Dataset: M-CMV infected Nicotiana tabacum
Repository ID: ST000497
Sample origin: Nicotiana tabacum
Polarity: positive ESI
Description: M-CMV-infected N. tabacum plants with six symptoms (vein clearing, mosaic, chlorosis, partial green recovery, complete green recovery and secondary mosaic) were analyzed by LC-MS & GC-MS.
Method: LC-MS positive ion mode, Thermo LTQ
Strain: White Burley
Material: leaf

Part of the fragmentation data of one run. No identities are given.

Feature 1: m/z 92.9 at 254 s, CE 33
mass = { 60.9, 73.1, 93.0 };
height = { 3, 1, 100 };

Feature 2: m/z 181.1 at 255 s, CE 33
mass = { 132.9, 134.1, 135.0, 148.9, 160.9, 162.2, 163.0, 164.1 };
height = { 66, 100, 24, 6, 2, 7, 30, 4 };

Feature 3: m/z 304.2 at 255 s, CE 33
mass = { 198.6, 199.3, 285.4, 286.9, 288.3 };
height = { 3, 12, 6, 100, 3 };

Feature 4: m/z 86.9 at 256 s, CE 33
mass = { 68.9, 86.9 };
height = { 1, 100 };

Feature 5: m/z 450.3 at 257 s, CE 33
mass = { 433.3 };
height = { 100 };

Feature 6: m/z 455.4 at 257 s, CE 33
mass = { 311.3, 327.3, 328.5, 367.5, 380.8, 385.4, 411.3, 412.4, 419.1, 424.4, 426.4, 436.6, 437.5, 438.4 };
height = { 7, 100, 11, 7, 4, 10, 48, 10, 13, 5, 4, 10, 19, 6 };

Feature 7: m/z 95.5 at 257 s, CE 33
mass = { 66.9, 67.9, 79.9, 95.8 };
height = { 1, 1, 1, 100 };

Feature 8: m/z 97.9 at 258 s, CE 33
mass = { 68.9, 97.8 };
height = { 2, 100 };

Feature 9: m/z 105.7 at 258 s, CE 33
mass = { 59.9, 72.9, 86.9, 88.0, 89.0, 105.9 };
height = { 3, 3, 3, 8, 1, 100 };

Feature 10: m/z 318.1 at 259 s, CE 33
mass = { 145.0, 167.1, 185.0, 207.0, 225.0, 229.3, 247.2, 265.2, 283.1, 285.2, 289.3, 299.4, 300.3, 301.2 };
height = { 2, 6, 94, 2, 2, 2, 61, 95, 100, 3, 4, 6, 10, 3 };

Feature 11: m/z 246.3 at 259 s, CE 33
mass = { 87.9, 102.0, 106.0, 202.2, 228.3, 229.3 };
height = { 14, 12, 15, 5, 100, 17 };

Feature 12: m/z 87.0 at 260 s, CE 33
mass = { 69.0, 86.8 };
height = { 1, 100 };

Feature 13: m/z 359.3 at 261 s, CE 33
mass = { 312.3, 313.3, 314.3, 316.3, 317.3, 318.3 };
height = { 10, 100, 12, 4, 25, 3 };

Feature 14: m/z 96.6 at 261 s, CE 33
mass = { 95.9, 97.0 };
height = { 100, 62 };

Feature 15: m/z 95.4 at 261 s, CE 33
mass = { 94.9, 95.9 };
height = { 62, 100 };

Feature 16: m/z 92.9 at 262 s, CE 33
mass = { 60.9, 87.9, 92.9 };
height = { 1, 1, 100 };

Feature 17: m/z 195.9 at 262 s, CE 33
mass = { 134.0, 135.0, 163.1, 163.8, 177.1, 178.1, 179.1, 181.6 };
height = { 6, 4, 30, 100, 8, 6, 3, 5 };

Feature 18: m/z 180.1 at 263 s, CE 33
mass = { 131.9, 133.0, 134.0, 134.9, 137.1, 146.9, 148.0, 149.0, 151.0, 152.1, 161.0, 162.0, 163.0, 180.1 };
height = { 13, 82, 100, 22, 3, 5, 6, 3, 7, 4, 12, 15, 92, 3 };

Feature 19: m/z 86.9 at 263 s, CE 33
mass = { 68.9, 86.8 };
height = { 1, 100 };

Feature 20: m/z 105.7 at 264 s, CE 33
mass = { 60.0, 72.9, 77.0, 87.1, 87.9, 88.9, 105.9 };
height = { 2, 2, 1, 2, 8, 2, 100 };

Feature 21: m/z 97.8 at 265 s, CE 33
mass = { 54.9, 68.9, 94.9, 98.0 };
height = { 2, 4, 1, 100 };

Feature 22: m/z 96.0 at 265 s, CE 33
mass = { 95.0, 95.9 };
height = { 47, 100 };

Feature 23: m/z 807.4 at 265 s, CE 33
mass = { 490.3, 492.4, 522.4, 613.4, 645.3, 652.6, 684.5, 775.4 };
height = { 3, 3, 7, 42, 100, 4, 19, 53 };

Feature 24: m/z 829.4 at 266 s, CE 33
mass = { 676.4, 753.5, 754.7, 797.5, 798.5 };
height = { 4, 3, 2, 100, 37 };

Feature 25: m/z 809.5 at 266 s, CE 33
mass = { 613.4, 614.4, 615.4, 645.4, 646.4, 647.4, 652.4, 653.4, 684.4, 685.5, 775.4, 776.4, 777.4 };
height = { 26, 19, 4, 31, 27, 4, 4, 2, 8, 7, 100, 72, 17 };

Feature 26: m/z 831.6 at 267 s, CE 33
mass = { 797.6, 798.5, 799.5, 800.5 };
height = { 49, 100, 25, 3 };

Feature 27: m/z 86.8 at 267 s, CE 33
mass = { 85.9, 86.9 };
height = { 57, 100 };

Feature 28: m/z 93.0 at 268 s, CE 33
mass = { 60.9, 92.9 };
height = { 4, 100 };

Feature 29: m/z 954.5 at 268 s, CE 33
mass = { 627.4, 639.4, 669.4, 760.4, 774.5, 791.9, 792.6, 793.7, 831.4, 922.5 };
height = { 9, 13, 10, 8, 2, 14, 100, 4, 12, 7 };

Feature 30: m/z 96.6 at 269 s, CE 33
mass = { 95.9, 96.9 };
height = { 100, 65 };

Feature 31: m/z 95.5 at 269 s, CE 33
mass = { 95.0, 95.9 };
height = { 74, 100 };

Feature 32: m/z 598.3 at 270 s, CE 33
mass = { 211.1, 217.1, 229.1, 241.1, 247.0, 259.0, 265.1, 277.0, 295.1, 313.1, 373.1, 391.1, 426.3, 427.1 };
height = { 8, 3, 38, 8, 18, 21, 100, 5, 62, 4, 4, 10, 7, 23 };

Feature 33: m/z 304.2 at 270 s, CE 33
mass = { 199.2, 267.2, 285.2, 286.0, 286.8 };
height = { 19, 2, 11, 7, 100 };

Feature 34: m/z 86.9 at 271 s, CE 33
mass = { 69.0, 86.9 };
height = { 1, 100 };

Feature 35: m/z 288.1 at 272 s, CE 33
mass = { 190.1, 191.2, 199.0, 213.3, 217.2, 225.0, 229.2, 235.2, 252.5, 253.2, 255.1, 269.2, 270.1, 271.1 };
height = { 8, 5, 11, 4, 4, 4, 4, 4, 21, 100, 4, 37, 35, 12 };

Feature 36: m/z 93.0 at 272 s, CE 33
mass = { 56.9, 61.0, 73.9, 77.0, 93.1 };
height = { 1, 2, 1, 1, 100 };

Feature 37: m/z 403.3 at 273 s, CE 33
mass = { 190.1, 208.1, 216.0, 233.3, 234.1, 235.2, 313.3, 356.5, 357.3, 358.3, 359.3, 384.4, 385.3, 386.3 };
height = { 22, 5, 9, 5, 69, 7, 20, 10, 63, 16, 27, 17, 100, 18 };

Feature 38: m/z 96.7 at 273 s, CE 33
mass = { 69.0, 96.9 };
height = { 1, 100 };

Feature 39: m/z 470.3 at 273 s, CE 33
mass = { 453.3 };
height = { 100 };

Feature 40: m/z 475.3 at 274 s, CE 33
mass = { 347.3, 366.0, 368.6, 386.4, 405.3, 428.6, 430.1, 431.4, 432.4, 439.5, 443.3, 456.4, 457.4, 458.5 };
height = { 29, 5, 9, 6, 12, 9, 11, 38, 9, 8, 9, 13, 100, 7 };

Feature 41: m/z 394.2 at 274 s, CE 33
mass = { 191.2, 209.1, 377.1 };
height = { 12, 93, 100 };

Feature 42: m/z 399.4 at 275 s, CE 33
mass = { 309.4, 325.4, 336.1, 338.6, 339.4, 340.5, 343.0, 355.4, 363.1, 366.5, 367.5, 371.3, 380.5, 381.4 };
height = { 39, 36, 18, 25, 70, 21, 16, 20, 44, 36, 36, 20, 63, 100 };

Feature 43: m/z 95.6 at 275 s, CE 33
mass = { 94.9, 95.9 };
height = { 49, 100 };

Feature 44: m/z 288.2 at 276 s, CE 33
mass = { 127.0, 217.1, 235.2, 252.9, 269.3, 270.1 };
height = { 2, 3, 3, 100, 3, 14 };

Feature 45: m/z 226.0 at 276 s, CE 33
mass = { 209.1 };
height = { 100 };

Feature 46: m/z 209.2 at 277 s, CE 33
mass = { 133.1, 134.1, 135.0, 136.1 };
height = { 14, 100, 80, 13 };

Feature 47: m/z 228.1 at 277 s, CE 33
mass = { 210.0, 211.1 };
height = { 100, 5 };

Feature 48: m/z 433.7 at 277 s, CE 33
mass = { 155.0, 231.1, 311.5, 321.1, 344.7, 360.2, 365.8, 375.6, 389.5, 401.1, 405.2, 414.5, 415.4, 416.4 };
height = { 15, 18, 11, 11, 16, 12, 11, 12, 25, 41, 17, 43, 100, 36 };

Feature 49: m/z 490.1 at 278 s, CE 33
mass = { 473.4 };
height = { 100 };

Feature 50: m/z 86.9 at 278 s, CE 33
mass = { 54.9, 69.0, 86.8 };
height = { 1, 1, 100 };

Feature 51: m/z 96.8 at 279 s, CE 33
mass = { 55.0, 68.9, 96.9 };
height = { 1, 1, 100 };

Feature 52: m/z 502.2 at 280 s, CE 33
mass = { 191.0, 199.2, 203.2, 213.3, 227.2, 229.2, 259.3, 269.4, 287.2, 305.4, 413.4, 431.3, 449.3, 484.1 };
height = { 5, 5, 8, 8, 5, 4, 14, 92, 100, 4, 7, 18, 53, 26 };

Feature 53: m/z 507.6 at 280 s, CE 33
mass = { 201.1, 203.0, 204.1, 327.2, 328.3, 329.3, 330.3, 488.8, 489.5, 490.5 };
height = { 15, 100, 4, 64, 9, 37, 5, 4, 5, 3 };

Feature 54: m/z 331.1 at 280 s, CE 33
mass = { 122.1, 257.1, 267.3, 284.1, 285.2, 287.4, 294.1, 295.1, 298.1, 299.3, 303.4, 312.3, 313.3, 314.3 };
height = { 6, 38, 9, 6, 8, 6, 6, 16, 16, 11, 8, 32, 100, 68 };

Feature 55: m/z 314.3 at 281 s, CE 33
mass = { 133.0, 134.0, 134.9, 191.0, 192.0, 193.1, 194.1, 282.1, 296.4 };
height = { 6, 38, 53, 6, 100, 42, 3, 6, 3 };

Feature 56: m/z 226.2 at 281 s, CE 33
mass = { 159.0, 179.0, 193.0, 207.1, 208.3, 209.1 };
height = { 6, 3, 3, 7, 16, 100 };

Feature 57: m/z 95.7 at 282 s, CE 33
mass = { 94.9, 95.9 };
height = { 44, 100 };

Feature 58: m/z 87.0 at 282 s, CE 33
mass = { 68.9, 86.9 };
height = { 1, 100 };

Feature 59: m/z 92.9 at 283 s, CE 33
mass = { 60.9, 64.8, 73.8, 75.0, 92.8 };
height = { 6, 1, 2, 1, 100 };

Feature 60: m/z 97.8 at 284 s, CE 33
mass = { 54.9, 68.8, 94.9, 98.0 };
height = { 3, 2, 1, 100 };

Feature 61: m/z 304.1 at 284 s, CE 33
mass = { 113.0, 199.1, 271.1, 285.3, 286.8 };
height = { 9, 15, 2, 9, 100 };

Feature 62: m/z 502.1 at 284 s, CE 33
mass = { 203.2, 229.1, 243.3, 259.2, 269.3, 287.2, 304.5, 305.3, 431.2, 449.3, 466.3, 467.1, 483.5, 484.3 };
height = { 4, 7, 3, 5, 39, 100, 4, 15, 3, 14, 4, 8, 4, 7 };

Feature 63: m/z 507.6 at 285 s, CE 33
mass = { 203.1, 309.3, 327.2, 328.3, 329.3, 330.3, 460.4, 461.5, 489.5, 490.6 };
height = { 15, 9, 100, 18, 28, 5, 7, 7, 18, 5 };

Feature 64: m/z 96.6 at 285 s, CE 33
mass = { 95.9, 96.9 };
height = { 100, 74 };

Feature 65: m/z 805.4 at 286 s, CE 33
mass = { 325.2, 490.4, 611.3, 643.3, 772.4, 773.5 };
height = { 3, 3, 81, 100, 7, 98 };

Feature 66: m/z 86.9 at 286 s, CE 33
mass = { 85.9, 86.9 };
height = { 73, 100 };

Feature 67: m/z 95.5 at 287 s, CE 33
mass = { 94.9, 95.9 };
height = { 52, 100 };

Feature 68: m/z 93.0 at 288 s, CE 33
mass = { 60.7, 92.9 };
height = { 2, 100 };

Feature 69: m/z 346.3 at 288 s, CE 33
mass = { 155.2, 172.9, 195.2, 213.0, 235.2, 257.3, 275.3, 293.2, 310.6, 311.3, 328.1, 329.1 };
height = { 13, 47, 14, 100, 3, 4, 67, 81, 15, 46, 4, 5 };

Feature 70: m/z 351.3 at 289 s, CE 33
mass = { 195.2, 235.1, 236.1, 253.3, 281.2, 282.2, 315.3, 316.4, 333.2, 334.3 };
height = { 4, 30, 6, 14, 55, 5, 8, 2, 100, 20 };

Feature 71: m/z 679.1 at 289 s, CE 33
mass = { 235.2, 315.4, 333.4, 351.2, 515.5, 516.6, 517.7, 563.5, 643.3, 661.6 };
height = { 2, 3, 5, 100, 2, 3, 3, 2, 3, 7 };

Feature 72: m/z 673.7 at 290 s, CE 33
mass = { 347.1, 352.1, 383.4, 511.5, 512.7, 528.9, 637.5, 640.6, 641.8, 642.6, 643.8, 654.5, 655.5, 656.8 };
height = { 60, 36, 33, 100, 34, 51, 43, 35, 93, 53, 53, 42, 84, 33 };

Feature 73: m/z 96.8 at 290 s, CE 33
mass = { 69.0, 96.9 };
height = { 1, 100 };

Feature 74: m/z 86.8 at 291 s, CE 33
mass = { 68.9, 86.8 };
height = { 1, 100 };

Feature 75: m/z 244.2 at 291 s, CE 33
mass = { 226.1 };
height = { 100 };

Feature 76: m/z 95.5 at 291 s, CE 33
mass = { 94.9, 95.9 };
height = { 34, 100 };

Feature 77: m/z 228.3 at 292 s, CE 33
mass = { 95.1, 97.0, 108.9, 111.0, 129.1, 147.1, 151.2, 158.8, 175.1, 193.1, 194.1, 210.3, 211.2, 212.2 };
height = { 3, 4, 4, 2, 2, 2, 3, 4, 60, 100, 3, 48, 77, 3 };

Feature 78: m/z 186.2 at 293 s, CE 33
mass = { 56.8, 70.9, 84.8, 98.9, 109.8, 112.9, 149.1, 151.0, 153.0, 153.9, 157.1, 167.1, 168.1, 168.9 };
height = { 80, 100, 60, 7, 22, 7, 7, 9, 15, 15, 8, 44, 44, 62 };

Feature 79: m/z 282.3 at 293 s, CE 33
mass = { 250.2, 251.2 };
height = { 100, 11 };

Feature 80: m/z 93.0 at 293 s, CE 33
mass = { 60.8, 73.0, 74.9, 92.9 };
height = { 6, 1, 1, 100 };

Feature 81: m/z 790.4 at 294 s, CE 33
mass = { 603.7, 605.7, 757.4 };
height = { 6, 100, 2 };

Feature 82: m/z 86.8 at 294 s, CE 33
mass = { 85.9, 86.8 };
height = { 65, 100 };

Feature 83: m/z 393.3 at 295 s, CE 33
mass = { 361.3, 362.4 };
height = { 100, 17 };

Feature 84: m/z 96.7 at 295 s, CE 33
mass = { 95.9, 97.0 };
height = { 100, 42 };

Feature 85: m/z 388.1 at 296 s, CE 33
mass = { 240.1, 311.0, 313.2, 328.8, 341.3, 343.1, 349.4, 351.4, 352.3, 356.4, 357.3, 369.2, 370.3, 371.3 };
height = { 19, 22, 16, 19, 45, 25, 24, 29, 14, 20, 26, 100, 70, 79 };

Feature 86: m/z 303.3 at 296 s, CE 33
mass = { 158.9, 161.1, 177.1, 187.1, 205.2, 211.2, 215.1, 225.2, 227.1, 243.3, 245.1, 259.3, 267.3, 285.1 };
height = { 3, 4, 12, 5, 3, 3, 4, 4, 8, 3, 6, 7, 20, 100 };

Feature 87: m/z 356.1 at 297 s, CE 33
mass = { 136.9, 160.9, 194.5, 195.1, 197.0, 267.1, 302.4, 303.3, 319.5, 320.3, 321.3, 337.3, 338.3, 339.3 };
height = { 6, 9, 12, 38, 58, 7, 7, 8, 16, 100, 34, 33, 21, 6 };

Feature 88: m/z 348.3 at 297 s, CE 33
mass = { 195.2, 212.9, 295.2, 312.9 };
height = { 14, 100, 17, 12 };

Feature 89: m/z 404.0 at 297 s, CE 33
mass = { 386.6, 387.2 };
height = { 10, 100 };

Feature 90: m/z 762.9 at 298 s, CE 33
mass = { 505.4, 577.8, 599.5, 635.5, 636.6, 675.5, 676.5, 717.5, 718.5, 719.5, 729.6, 742.4, 743.4, 745.5 };
height = { 2, 8, 4, 20, 10, 24, 10, 100, 34, 6, 4, 3, 3, 3 };

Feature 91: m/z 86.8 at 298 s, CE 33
mass = { 69.0, 86.9 };
height = { 1, 100 };
